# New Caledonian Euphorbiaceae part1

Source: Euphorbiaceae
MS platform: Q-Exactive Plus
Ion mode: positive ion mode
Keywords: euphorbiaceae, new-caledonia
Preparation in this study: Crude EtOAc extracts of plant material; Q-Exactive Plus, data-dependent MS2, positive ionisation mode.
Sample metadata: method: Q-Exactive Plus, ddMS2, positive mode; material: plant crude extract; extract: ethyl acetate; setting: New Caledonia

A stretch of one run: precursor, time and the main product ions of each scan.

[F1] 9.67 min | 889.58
460.2199:7 476.2115:12 485.2324:17 486.2392:24 487.2401:7 503.2435:21 504.2476:32 505.2529:9 515.2430:22 516.2474:34 517.2493:8 521.2590:7 522.2623:11 531.2393:54 532.2422:100 533.2453:31 542.2274:8 549.2471:21 550.2529:25 551.2573:11 559.2333:29 560.2369:55 561.2405:17 591.2599:18 592.2632:31 593.2657:11 609.2676:8 610.2731:13

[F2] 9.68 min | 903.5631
451.2140:7 465.2288:11 466.2357:10 477.2716:6 491.2028:9 492.2052:9 493.2644:14 494.2696:9 501.2295:11 503.2450:72 504.2496:20 519.2410:9 521.2562:43 522.2623:9 523.2338:7 537.2509:75 538.2576:100 539.2632:14 547.2349:27 548.2411:10 565.2452:73 566.2486:25 579.2625:6 581.2777:9 589.2429:9 606.2468:8 607.2549:19 625.2654:12

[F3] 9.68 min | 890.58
476.2119:12 477.2153:14 485.2322:14 486.2375:27 487.2444:21 503.2429:18 504.2474:34 505.2512:32 515.2421:19 516.2470:39 517.2507:32 522.2614:11 523.2660:10 531.2390:36 532.2422:100 533.2452:96 534.2487:21 549.2460:16 550.2516:32 551.2557:31 559.2338:17 560.2369:49 561.2399:49 562.2429:11 592.2631:30 593.2661:32 610.2726:15 611.2757:16

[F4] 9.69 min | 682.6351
56.0502:5 57.0705:10 60.0451:100 63.9449:10 67.0548:12 69.0705:11 71.0862:7 79.0549:8 81.0703:19 83.0860:11 91.0546:7 93.0704:9 95.0860:25 97.1017:9 105.0705:6 107.0856:8 109.1015:12 119.0858:10 121.1014:11 123.1170:5 133.1011:10 135.1169:7 147.1169:6 245.2269:8 250.2526:6 262.2527:55 280.2632:38 298.2734:16

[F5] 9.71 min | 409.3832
57.0706:10 67.0551:10 69.0705:28 81.0704:56 83.0861:14 93.0705:12 95.0859:100 105.0702:9 107.0858:21 109.1014:55 119.0856:13 121.1013:29 123.1170:34 133.1015:12 135.1168:25 137.1325:65 147.1166:19 149.1325:24 159.1174:12 161.1323:19 163.1483:21 173.1329:9 175.1478:13 189.1643:11 191.1803:9 203.1796:9 271.2420:9 409.3864:8

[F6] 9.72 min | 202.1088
63.9261:9 68.0501:3 79.0295:6 93.0449:6 119.0605:3 120.0559:15 121.0638:4 134.0712:3 145.1018:2 159.1169:3 161.0821:100 162.0875:5 175.0975:2 179.0925:5 202.1086:11

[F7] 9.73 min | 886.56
69.0705:3 459.2165:6 475.2104:14 476.2214:3 477.2244:5 484.2265:3 485.2338:22 486.2025:5 501.2285:4 502.2364:5 503.2444:38 504.2536:3 513.2285:5 515.2446:32 521.2595:12 531.2395:100 536.2409:4 541.2235:8 547.2338:17 548.2401:12 549.2500:29 550.2578:4 559.2342:53 579.2603:4 591.2604:36 607.2551:6 608.2612:5 609.2706:15

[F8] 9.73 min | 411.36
55.0548:11 57.0706:21 69.0705:28 71.0862:18 81.0704:66 83.0861:33 85.1017:16 93.0703:16 95.0859:49 97.0652:15 97.1017:17 107.0860:19 109.0655:13 109.1014:29 111.1170:10 121.1013:19 123.1169:19 135.1169:24 137.1325:13 147.1168:10 149.1326:14 157.1013:11 161.0963:17 163.1116:9 163.1475:18 175.1124:15 275.2735:10 411.3622:100

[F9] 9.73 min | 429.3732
57.0706:19 69.0704:5 71.0861:16 81.0703:6 83.0860:3 85.1016:7 95.0858:7 97.1013:3 109.1014:4 137.0958:3 139.0752:2 149.0960:11 159.1167:3 163.1115:17 164.0827:4 165.0909:100 166.0941:5 173.1322:3 175.1117:6 177.0909:13 177.1272:3 187.1117:4 189.1273:2 191.1064:12 201.1270:4 205.1221:15 219.1378:6 233.1532:3

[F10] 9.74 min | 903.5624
69.0704:5 451.2138:7 465.2282:13 466.2361:11 491.2012:6 492.2047:7 493.2630:15 494.2662:7 501.2277:8 503.2444:77 504.2487:19 519.2397:7 520.2502:5 521.2554:39 522.2593:11 523.2325:6 537.2496:79 538.2568:100 539.2614:16 547.2338:29 548.2385:9 565.2441:78 566.2482:20 579.2579:7 581.2779:10 606.2460:7 607.2543:18 625.2653:14

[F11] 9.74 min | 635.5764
67.0548:22 69.0705:8 71.0861:2 81.0703:18 83.0859:2 93.0702:6 95.0860:17 105.0701:5 107.0855:11 109.1014:100 119.0853:7 121.1015:10 133.1011:5 135.1168:8 145.1011:3 147.1169:7 149.1324:4 159.1167:2 161.1323:7 189.1636:6 191.1796:16 203.1794:2

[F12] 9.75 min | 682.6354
55.0549:6 57.0706:10 60.0451:100 67.0549:13 69.0705:13 71.0861:7 72.0449:6 79.0548:6 81.0704:21 83.0860:12 90.0555:7 91.0547:7 93.0703:9 95.0860:20 97.1015:10 105.0702:5 107.0858:9 109.1014:11 119.0856:10 121.1014:10 133.1012:9 135.1167:7 147.1167:5 245.2252:5 250.2529:6 262.2529:61 280.2635:34 298.2740:18

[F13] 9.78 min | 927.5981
64.9739:3 81.0704:3 95.0859:3 515.2505:4 516.2523:2 517.2559:3 533.2538:9 534.2569:2 559.2324:4 560.2383:2 561.2479:3 575.2644:5 589.2803:100 590.2833:22 591.2626:5 592.2633:4 593.2752:14 594.2808:2 619.2544:13 620.2575:6 633.2697:16 634.2760:4 648.2929:9 649.3009:69 650.3041:15

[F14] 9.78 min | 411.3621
55.0550:7 57.0706:9 69.0705:15 71.0862:10 81.0704:69 83.0861:31 85.1016:5 93.0703:7 95.0860:15 97.0652:11 97.1014:7 107.0495:14 107.0858:7 109.0652:10 109.1015:9 111.1170:4 121.1015:6 123.1171:6 135.1169:7 145.1012:4 147.1167:3 149.1327:4 157.1012:10 159.1167:4 163.1482:5 177.1639:4 393.3517:4 411.3625:100

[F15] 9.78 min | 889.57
460.2206:7 475.2083:7 476.2127:12 485.2332:17 486.2391:21 487.2409:7 503.2432:21 504.2483:31 505.2534:8 515.2443:20 516.2478:33 517.2517:9 522.2626:11 531.2396:53 532.2427:100 533.2462:33 542.2267:7 549.2483:19 550.2529:27 551.2595:10 559.2339:26 560.2376:51 561.2407:16 591.2603:17 592.2639:30 593.2674:11 609.2694:10 610.2742:14

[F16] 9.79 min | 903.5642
63.9309:7 451.2126:6 465.2285:11 466.2347:10 477.2702:7 492.2143:5 493.2624:14 494.2686:9 503.2446:70 504.2488:16 519.2402:15 520.2447:7 521.2551:39 522.2607:10 523.2358:5 536.2403:6 537.2499:90 538.2568:100 539.2612:16 547.2344:27 548.2388:9 565.2446:75 566.2496:23 579.2616:8 581.2786:9 606.2477:6 607.2542:18 625.2659:17

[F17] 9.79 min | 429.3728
57.0706:18 69.0703:5 71.0861:13 81.0704:6 83.0859:3 85.1016:8 95.0859:7 97.1016:2 109.1015:4 139.0753:3 149.0961:11 159.1165:3 163.1116:15 164.0833:8 165.0910:100 166.0941:7 173.1325:2 175.1119:5 177.0910:14 187.1118:2 189.1276:3 191.1065:13 201.1277:3 205.1224:13 219.1376:6 311.2922:5

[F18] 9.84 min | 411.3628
55.0549:7 57.0706:11 69.0705:17 71.0862:11 81.0704:77 82.0739:5 83.0859:17 85.1016:5 93.0701:8 95.0860:25 97.0653:5 97.1017:7 107.0496:12 107.0859:10 109.0649:7 109.1015:15 121.1015:12 123.1170:8 133.1013:7 135.1168:9 145.1014:8 147.1169:7 149.1321:9 157.1015:11 159.1172:7 163.1479:5 393.3513:5 411.3625:100

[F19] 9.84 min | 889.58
460.2215:9 476.2108:10 477.2164:8 485.2336:16 486.2391:22 503.2442:24 504.2484:33 505.2549:11 515.2441:23 516.2482:35 517.2507:10 522.2624:14 531.2400:56 532.2430:100 533.2463:33 542.2276:8 549.2490:25 550.2539:36 551.2587:16 559.2351:27 560.2378:51 561.2411:18 591.2615:17 592.2638:38 593.2666:15 609.2698:13 610.2744:22 611.2783:8

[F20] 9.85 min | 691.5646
69.0705:3 81.0705:3 95.0858:6 107.0857:2 109.1014:3 119.0859:2 133.1015:2 147.1169:2 159.1175:2 463.3554:100 464.3588:16 691.5657:53

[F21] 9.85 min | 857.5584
69.0706:3 81.0704:2 83.0859:4 95.0860:4 109.1016:5 461.2339:2 477.2279:24 478.2332:8 517.2236:6 519.2380:7 523.2725:16 533.2505:6 534.2613:2 549.2502:15 550.2578:49 551.2656:100 552.2692:20 578.2544:8 579.2610:66 580.2640:17

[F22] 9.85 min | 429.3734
57.0706:18 69.0705:4 71.0862:14 81.0704:5 83.0861:3 85.1018:7 95.0860:7 97.1016:3 109.1018:4 135.0807:2 137.0959:3 149.0962:11 159.1169:3 163.1119:15 164.0833:12 165.0911:100 166.0946:5 173.1325:3 175.1122:4 177.0911:12 177.1271:2 187.1115:3 189.1277:2 191.1067:14 201.1274:3 205.1225:13 219.1378:5 311.2952:4

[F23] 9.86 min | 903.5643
69.0706:7 451.2143:6 465.2295:11 466.2365:10 475.2017:6 493.2616:15 494.2695:7 503.2454:63 504.2487:16 519.2405:21 520.2471:7 521.2567:34 522.2621:9 535.2335:8 536.2413:10 537.2507:100 538.2574:93 539.2614:15 547.2354:28 548.2397:8 564.2319:7 565.2452:75 566.2498:21 579.2621:10 581.2789:9 606.2476:6 607.2551:20 625.2668:25

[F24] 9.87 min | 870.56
459.2170:15 460.2237:7 461.2310:3 492.2520:4 505.2201:2 519.2379:9 520.2444:3 531.2390:6 532.2444:5 533.2543:97 534.2571:2 560.2405:3 577.2449:3 591.2595:4 592.2672:37 593.2752:100

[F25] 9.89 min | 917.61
506.2657:4 531.2394:7 532.2419:10 533.2413:5 545.2534:11 546.2599:21 547.2653:17 548.2664:4 549.2498:6 550.2546:9 551.2609:8 552.2693:7 573.2493:7 574.2530:14 575.2585:5 577.2819:51 578.2849:100 579.2887:32 580.2915:4 605.2756:23 606.2785:42 607.2821:16 609.2662:4 610.2737:5 636.2957:5 637.3013:34 638.3051:62 639.3085:21

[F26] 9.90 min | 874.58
69.0706:2 81.0704:3 95.0859:3 165.0913:2 459.2193:5 460.2201:13 461.2244:13 462.2337:6 493.2527:4 494.2581:3 506.2280:2 519.2366:2 520.2423:5 521.2455:5 533.2546:31 534.2578:87 535.2609:81 536.2639:18 562.2481:2 579.2476:3 592.2694:5 593.2733:40 594.2773:100 595.2812:92 596.2844:24

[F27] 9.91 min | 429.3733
57.0707:16 69.0705:6 71.0862:15 81.0706:7 83.0862:4 85.1017:8 95.0858:8 97.1017:3 109.1015:6 149.0960:12 163.1118:16 164.0838:6 165.0912:100 166.0944:5 175.1124:5 177.0913:13 187.1125:3 189.1273:3 191.1067:13 201.1274:4 205.1225:13 219.1384:5 311.2949:7 415.1519:3 415.1969:3

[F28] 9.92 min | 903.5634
459.2180:19 460.2254:12 465.2269:13 466.2389:12 491.1992:14 493.2650:16 503.2456:75 504.2505:18 519.2411:39 520.2471:15 521.2584:39 531.2385:21 533.2595:21 536.2393:16 537.2510:100 538.2579:99 539.2592:13 547.2341:39 564.2319:14 565.2451:86 566.2487:27 579.2616:12 591.2638:13 592.2679:26 593.2457:12 597.2706:13 607.2534:25 625.2664:28

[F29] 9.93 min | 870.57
459.2185:16 460.2249:7 461.2328:3 491.2461:2 492.2533:4 505.2205:3 519.2399:9 520.2450:3 531.2407:7 532.2463:5 533.2559:100 560.2421:2 577.2463:3 591.2607:3 592.2691:37 593.2769:95

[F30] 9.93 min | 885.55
69.0706:6 475.2057:10 477.2300:3 487.2130:5 491.2017:4 500.2203:3 501.2314:13 502.2397:7 503.2469:36 504.2448:3 519.2427:8 521.2596:6 529.2243:5 530.2307:5 531.2434:5 533.2111:4 534.2274:7 535.2285:7 539.2100:5 546.2255:8 547.2351:100 548.2396:20 549.2509:17 575.2281:7 579.2626:14 606.2488:8 607.2563:43 608.2617:15

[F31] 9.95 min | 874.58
459.2169:5 460.2199:13 461.2252:13 462.2318:7 463.2384:3 492.2475:2 493.2546:4 494.2574:3 506.2193:2 519.2361:2 520.2407:6 521.2437:5 522.2484:2 533.2532:31 534.2565:86 535.2596:85 536.2628:19 562.2491:3 592.2666:5 593.2718:41 594.2764:100 595.2802:96 596.2830:27

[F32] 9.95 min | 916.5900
475.2079:8 476.2146:8 503.2465:8 531.2378:45 532.2418:33 533.2447:12 535.2311:8 545.2533:14 546.2606:22 547.2666:9 548.2401:8 549.2483:48 550.2520:35 551.2616:10 573.2482:12 577.2828:100 578.2864:67 579.2922:11 591.2577:22 592.2615:19 605.2742:44 606.2778:26 608.2620:16 609.2675:38 610.2719:22 636.2946:11 637.3008:59 638.3037:37

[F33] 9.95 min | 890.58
476.2127:33 477.2165:32 478.2245:23 486.2354:23 503.2428:39 504.2466:85 505.2510:63 516.2465:36 517.2513:29 522.2606:39 523.2654:33 531.2382:36 532.2414:96 533.2449:91 534.2496:29 537.2402:19 549.2464:48 550.2507:100 551.2562:100 552.2608:38 559.2325:21 560.2357:57 561.2387:58 592.2626:60 593.2656:62 609.2675:21 610.2725:74 611.2759:88

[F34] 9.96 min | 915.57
459.2153:9 475.2083:11 503.2442:15 515.2437:8 531.2379:70 532.2427:21 533.2493:9 535.2322:10 545.2548:12 546.2603:14 548.2392:11 549.2484:69 550.2520:19 559.2302:11 573.2496:12 576.2752:12 577.2803:100 578.2874:28 591.2585:41 592.2644:15 605.2750:37 606.2791:8 608.2610:28 609.2686:53 610.2725:11 636.2951:9 637.2992:58 638.3041:15

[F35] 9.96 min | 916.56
69.0703:11 475.2038:12 476.2128:11 503.2451:14 531.2380:79 532.2413:50 533.2444:16 535.2321:15 546.2612:18 548.2391:12 549.2481:81 550.2526:47 551.2630:11 559.2325:13 573.2529:11 577.2814:100 578.2725:58 591.2584:46 592.2632:31 593.2766:11 605.2741:37 606.2783:22 608.2616:30 609.2684:66 610.2728:38 636.2917:11 637.2974:58 638.3017:34

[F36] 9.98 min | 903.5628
459.2201:49 460.2250:33 491.1968:20 492.2111:18 503.2487:48 505.2254:21 519.2413:92 520.2464:45 521.2620:25 531.2409:74 532.2482:26 533.2589:62 537.2531:80 538.2585:50 547.2340:39 548.2296:21 564.2336:22 565.2452:100 566.2496:33 581.2400:26 582.2471:28 591.2630:37 592.2702:73 593.2438:32 597.2719:51 607.2569:26 624.2576:15 625.2669:44

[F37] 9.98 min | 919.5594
69.0707:12 475.2117:38 476.2182:14 477.2321:14 519.2441:19 520.2536:14 533.2198:13 534.2254:11 535.2332:44 536.2412:14 547.2362:47 548.2417:29 549.2517:71 550.2573:14 553.2458:11 563.2262:11 565.2463:20 575.2296:18 579.2627:27 580.2688:14 581.2400:22 593.2404:20 607.2568:72 608.2635:100 609.2678:25 613.2689:10 623.2495:12 641.2608:12

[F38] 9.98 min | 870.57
459.2182:16 460.2251:7 461.2331:3 491.2455:2 492.2531:4 505.2203:3 519.2396:8 520.2458:3 531.2403:6 532.2468:4 533.2557:100 560.2424:2 577.2457:3 591.2602:3 592.2690:35 593.2767:98

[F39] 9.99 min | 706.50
57.0707:6 383.1399:10 439.2040:50 440.2071:7 495.2667:100 496.2703:17 551.3307:10

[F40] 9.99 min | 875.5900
69.0698:3 81.0697:2 459.2167:2 460.2227:9 461.2261:12 462.2322:9 463.2384:6 493.2552:3 494.2576:4 507.2270:2 519.2304:2 520.2423:3 521.2468:5 522.2495:4 533.2547:15 534.2587:54 535.2619:86 536.2649:57 537.2686:10 562.2516:2 563.2549:2 567.2986:3 593.2737:17 594.2783:59 595.2820:100 596.2855:75 597.2896:13

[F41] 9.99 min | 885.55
69.0706:7 475.2086:16 476.2120:4 477.2273:6 487.2129:6 491.2025:4 501.2309:16 502.2329:6 503.2481:41 519.2452:10 520.2511:5 521.2636:7 529.2258:5 530.2312:5 531.2416:9 533.2161:5 534.2259:10 535.2312:13 546.2273:9 547.2349:100 548.2399:24 549.2507:33 575.2298:11 579.2645:15 593.2399:4 606.2498:7 607.2561:37 608.2629:30

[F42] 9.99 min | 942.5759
459.2192:67 460.2246:40 475.2117:41 476.2153:13 492.2569:20 505.2223:24 519.2442:75 520.2469:36 531.2411:82 532.2463:31 533.2589:79 534.2603:16 535.2353:40 547.2369:44 548.2351:17 549.2532:22 560.2440:17 565.2423:18 575.2296:24 577.2511:13 579.2220:57 581.2440:14 591.2627:49 592.2695:100 593.2654:31 607.2584:27 608.2641:78 609.2603:12

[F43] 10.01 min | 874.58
459.2179:4 460.2226:13 461.2264:13 462.2325:8 463.2404:4 492.2541:2 493.2547:4 494.2601:3 519.2344:2 520.2421:6 521.2470:6 522.2519:2 533.2556:29 534.2588:86 535.2618:82 536.2652:18 561.2430:2 562.2507:3 579.2529:3 592.2685:6 593.2742:41 594.2789:100 595.2827:96 596.2855:23

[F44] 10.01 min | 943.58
459.2180:65 460.2236:58 461.2317:23 475.2117:41 476.2153:20 492.2573:24 519.2435:70 520.2472:55 531.2405:94 532.2454:66 533.2576:93 534.2617:45 535.2357:41 536.2375:22 547.2357:46 548.2363:26 549.2490:29 550.2529:21 575.2284:21 577.2434:20 579.2225:59 580.2254:31 591.2606:37 592.2679:100 593.2724:52 607.2556:30 608.2621:78 609.2675:43

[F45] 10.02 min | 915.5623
69.0707:7 459.2166:13 475.2091:9 476.2176:6 485.2351:5 487.2514:8 503.2481:14 515.2470:6 519.2344:8 531.2401:100 532.2450:27 533.2552:13 535.2330:9 548.2418:7 549.2503:58 550.2537:12 559.2325:9 563.2678:5 577.2442:50 578.2474:12 590.2523:5 591.2609:62 592.2657:24 593.2732:7 608.2646:20 609.2711:44 610.2756:9 637.2653:18

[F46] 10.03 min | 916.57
69.0705:8 459.2159:13 460.2219:10 475.2063:9 476.2170:9 487.2576:7 503.2472:16 504.2550:7 515.2451:8 519.2346:8 531.2401:100 532.2437:62 533.2535:20 535.2358:10 536.2389:6 548.2394:9 549.2500:59 550.2540:29 577.2451:49 578.2481:27 591.2609:62 592.2653:44 593.2709:13 608.2631:17 609.2703:49 610.2745:26 637.2660:17 638.2684:12

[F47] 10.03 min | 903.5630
63.9837:43 267.1493:25 459.2194:65 460.2246:38 488.1811:21 491.2073:20 503.2473:27 505.2246:29 519.2416:97 520.2452:43 531.2421:99 532.2468:31 533.2585:81 537.2555:54 547.2368:40 564.2321:22 565.2448:95 566.2501:23 575.2316:26 580.2444:27 581.2408:29 582.2466:43 591.2634:56 592.2694:100 593.2423:51 597.2709:89 598.2749:22 625.2664:66

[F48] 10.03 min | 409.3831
69.0706:22 81.0705:52 93.0703:13 95.0861:100 107.0861:32 109.1016:60 111.1172:18 119.0859:13 121.1015:45 123.1172:52 133.1015:17 135.1171:45 137.1327:67 147.1170:25 149.1327:50 151.1484:11 161.1326:30 163.1484:30 175.1484:21 177.1644:12 189.1642:13 201.1638:12 203.1798:15 245.2268:11 257.2264:16 259.2434:12 271.2422:29 409.3835:10

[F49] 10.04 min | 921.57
475.2134:28 476.2170:43 477.2246:26 519.2443:15 520.2475:30 521.2443:15 534.2236:13 535.2341:31 536.2389:48 537.2465:20 547.2353:28 548.2394:55 549.2488:68 550.2555:77 551.2596:24 565.2447:14 566.2491:13 576.2325:19 580.2681:27 581.2499:21 582.2424:23 593.2379:16 594.2416:20 607.2557:28 608.2610:94 609.2662:100 610.2701:32 624.2574:14

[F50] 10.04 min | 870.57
459.2183:20 460.2249:9 461.2327:4 491.2457:2 492.2527:5 505.2192:3 519.2398:12 520.2444:4 531.2404:11 532.2461:6 533.2557:100 534.2587:3 560.2417:3 577.2461:4 591.2601:4 592.2689:37 593.2768:93

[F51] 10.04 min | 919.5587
69.0706:9 475.2126:33 476.2183:15 477.2301:12 519.2446:20 520.2444:9 521.2383:12 533.2242:9 535.2349:40 536.2379:15 547.2358:45 548.2417:24 549.2512:79 550.2562:12 553.2407:9 563.2347:10 565.2440:13 575.2288:16 579.2675:25 580.2548:12 581.2377:21 593.2413:19 595.2532:9 607.2559:66 608.2631:100 609.2670:23 623.2505:11 641.2612:14
